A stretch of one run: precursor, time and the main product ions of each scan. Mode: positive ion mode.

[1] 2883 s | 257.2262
m/e: 54.910; 56.958; 68.976; 70.984; 95.109; 105.104; 109.110; 123.069; 142.104; 147.003; 160.979; 173.091; 182.839; 201.080
Height: 41; 100; 76; 82; 60; 39; 40; 51; 55; 39; 55; 38; 47; 48

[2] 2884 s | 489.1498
m/e: 73.100; 74.073; 91.004; 104.964; 123.016; 133.039; 323.155; 328.274; 393.386; 401.018; 411.065; 418.944; 429.178; 432.803
Height: 10; 36; 12; 48; 43; 9; 9; 9; 8; 23; 49; 100; 14; 15

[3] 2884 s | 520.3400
m/e: 88.098; 88.970; 104.032; 159.907; 184.032; 238.864; 282.092; 298.880; 299.355; 300.067; 345.780; 383.351; 416.013; 502.304
Height: 41; 10; 48; 12; 100; 9; 9; 12; 14; 46; 10; 9; 9; 19

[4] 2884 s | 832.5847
m/e: 146.955; 149.021; 184.047; 221.123; 238.995; 298.791; 341.196; 355.075; 355.420; 358.892; 627.562; 649.165; 649.610; 773.644
Height: 10; 14; 100; 12; 16; 12; 9; 26; 12; 19; 13; 12; 65; 35

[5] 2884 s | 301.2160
m/e: 57.001; 95.063; 98.962; 109.136; 112.967; 173.078; 188.912; 200.942; 211.107; 217.127; 254.923; 256.914; 283.025; 284.818
Height: 38; 36; 35; 45; 45; 38; 30; 28; 34; 27; 100; 29; 93; 29

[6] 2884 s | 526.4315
m/e: 84.103; 89.105; 100.023; 102.109; 132.974; 184.104; 202.069; 285.070; 327.115; 375.685; 401.131; 469.218; 473.291; 484.721
Height: 10; 29; 100; 42; 26; 16; 23; 17; 18; 19; 9; 14; 10; 11

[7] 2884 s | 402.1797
m/e: 98.997; 100.020; 149.067; 171.090; 221.202; 222.116; 225.043; 226.062; 239.055; 240.071; 295.066; 296.164; 299.803; 300.148
Height: 100; 34; 23; 19; 32; 48; 68; 94; 40; 48; 29; 67; 17; 19

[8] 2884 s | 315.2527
m/e: 54.895; 56.970; 71.072; 80.991; 92.064; 97.061; 121.110; 139.125; 148.972; 185.201; 203.112; 224.965; 226.120; 227.056
Height: 37; 33; 21; 38; 19; 20; 40; 100; 37; 28; 57; 24; 52; 18

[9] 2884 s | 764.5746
m/e: 102.140; 103.121
Height: 100; 12

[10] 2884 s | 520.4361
m/e: 85.102; 88.121; 102.040; 104.090; 133.132; 148.912; 184.071; 264.216; 282.137; 298.978; 299.755; 355.732; 459.850; 502.361
Height: 5; 18; 100; 29; 6; 6; 64; 10; 7; 9; 5; 5; 5; 7

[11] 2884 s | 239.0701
m/e: 56.929; 58.977; 68.948; 70.967; 72.940; 81.054; 88.928; 91.119; 95.131; 105.008; 109.138; 133.095; 211.007; 221.093
Height: 33; 14; 12; 13; 46; 12; 40; 64; 14; 32; 13; 15; 12; 100

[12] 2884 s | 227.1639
m/e: 54.993; 73.062; 83.070
Height: 100; 21; 50

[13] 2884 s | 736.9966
m/e: 88.077; 102.108; 384.696; 400.737; 426.721; 440.981; 441.699; 468.848; 483.846; 511.054; 525.885; 553.074; 619.966; 658.930
Height: 24; 100; 27; 15; 34; 14; 19; 30; 21; 30; 36; 49; 26; 37

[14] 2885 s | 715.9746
m/e: 385.862; 399.748; 427.792; 442.654; 468.754; 469.880; 484.841; 511.855; 512.312; 515.762; 543.934; 579.890; 593.061; 607.030
Height: 67; 32; 90; 28; 27; 57; 39; 100; 27; 47; 28; 53; 40; 65

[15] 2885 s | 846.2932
m/e: 166.950; 221.116; 225.124; 227.241; 238.901; 286.189; 295.092; 299.041; 344.428; 368.917; 369.233; 525.076; 575.521; 804.146
Height: 19; 100; 77; 25; 64; 23; 58; 49; 19; 26; 23; 20; 24; 20

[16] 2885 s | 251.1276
m/e: 57.029; 58.947; 95.128; 98.986; 116.985; 120.038; 149.026; 152.919; 195.098; 233.160
Height: 12; 100; 11; 21; 5; 10; 24; 7; 5; 11

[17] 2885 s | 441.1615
m/e: 99.014; 102.133; 109.024; 159.111; 352.167; 356.715; 370.397; 370.949
Height: 100; 15; 6; 7; 37; 33; 5; 9

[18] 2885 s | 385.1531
m/e: 73.055; 149.124; 150.977; 166.939; 221.059; 223.026; 225.001; 226.071; 227.042; 239.014; 240.865; 241.227; 301.139; 358.926
Height: 19; 23; 17; 27; 22; 38; 47; 35; 100; 22; 25; 16; 20; 24

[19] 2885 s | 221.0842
m/e: 72.995; 75.040; 91.025; 93.012; 107.098; 148.938; 177.037; 209.060
Height: 22; 10; 22; 12; 4; 100; 4; 9

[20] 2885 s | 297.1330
m/e: 56.987; 68.978; 71.074; 73.055; 81.116; 91.038; 93.061; 95.109; 225.015; 226.045; 227.058; 229.023; 280.903; 283.063
Height: 17; 10; 7; 25; 8; 22; 9; 6; 28; 14; 100; 17; 6; 19

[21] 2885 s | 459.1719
m/e: 149.065; 150.057; 158.971; 166.934; 221.084; 222.056; 225.072; 226.110; 239.088; 239.972; 296.130; 299.032; 300.043; 370.128
Height: 34; 21; 17; 63; 38; 30; 81; 66; 60; 58; 30; 52; 100; 22

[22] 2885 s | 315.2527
m/e: 54.940; 57.015; 68.958; 71.004; 92.019; 102.134; 115.020; 121.049; 139.022; 203.020; 216.175; 225.071; 227.037; 259.833
Height: 32; 100; 53; 35; 32; 96; 31; 28; 97; 66; 44; 36; 67; 30

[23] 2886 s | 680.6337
m/e: 312.339; 349.025; 388.700; 430.812; 439.084; 472.879; 495.325; 515.143; 530.008; 551.372; 557.040; 607.384; 662.559; 663.506
Height: 43; 18; 23; 29; 32; 55; 100; 25; 18; 81; 20; 92; 35; 56

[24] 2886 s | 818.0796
m/e: 184.024; 355.060; 356.858; 359.164; 409.287; 426.919; 442.873; 484.922; 511.008; 525.973; 526.760; 552.731; 553.118; 566.194
Height: 80; 37; 31; 57; 34; 51; 36; 42; 100; 42; 35; 62; 42; 34

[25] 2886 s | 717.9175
m/e: 358.654; 386.729; 472.677; 481.544; 486.830; 497.907; 500.685; 501.014; 512.908; 514.812; 515.200; 525.811; 553.868; 596.038
Height: 45; 49; 100; 46; 58; 56; 61; 40; 89; 87; 54; 79; 66; 49

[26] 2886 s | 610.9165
m/e: 90.971; 220.921; 222.173; 239.020; 240.157; 300.067; 355.038; 356.064; 373.999; 415.919; 426.848; 469.015; 510.854; 514.823
Height: 11; 14; 15; 15; 16; 17; 51; 100; 26; 17; 11; 23; 19; 13

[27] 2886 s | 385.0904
m/e: 73.044; 91.077; 99.031; 148.988; 166.991; 221.008; 225.079; 226.967; 238.995; 280.988; 295.113; 298.968; 356.714
Height: 10; 18; 15; 17; 15; 33; 100; 14; 39; 4; 11; 21; 98

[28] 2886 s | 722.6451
m/e: 73.927; 88.078; 110.992; 147.030; 165.057; 184.043; 246.063; 283.243; 467.013; 500.951; 556.920; 576.549; 598.539; 705.245
Height: 100; 79; 11; 10; 13; 22; 10; 10; 13; 16; 24; 29; 53; 11

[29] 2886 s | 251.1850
m/e: 56.999; 58.999; 59.940; 98.980; 100.972; 102.122; 149.005; 150.003; 162.981; 196.010; 207.129; 224.028; 233.987; 235.157
Height: 67; 71; 25; 19; 17; 62; 23; 17; 12; 30; 12; 21; 31; 100

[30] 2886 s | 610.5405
m/e: 73.066; 88.080; 90.983; 221.094; 239.092; 284.949; 299.025; 313.145; 337.113; 355.065; 414.943; 419.025; 476.742; 575.681
Height: 9; 7; 7; 8; 18; 10; 13; 12; 7; 100; 11; 7; 6; 11

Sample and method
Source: Homo sapiens
Instrument: Orbitrap Eclipse
Sample: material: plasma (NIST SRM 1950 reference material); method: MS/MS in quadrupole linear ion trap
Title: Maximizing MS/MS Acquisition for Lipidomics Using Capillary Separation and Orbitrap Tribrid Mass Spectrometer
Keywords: lipidomics, nanoLC, tribrid instrument
Accession: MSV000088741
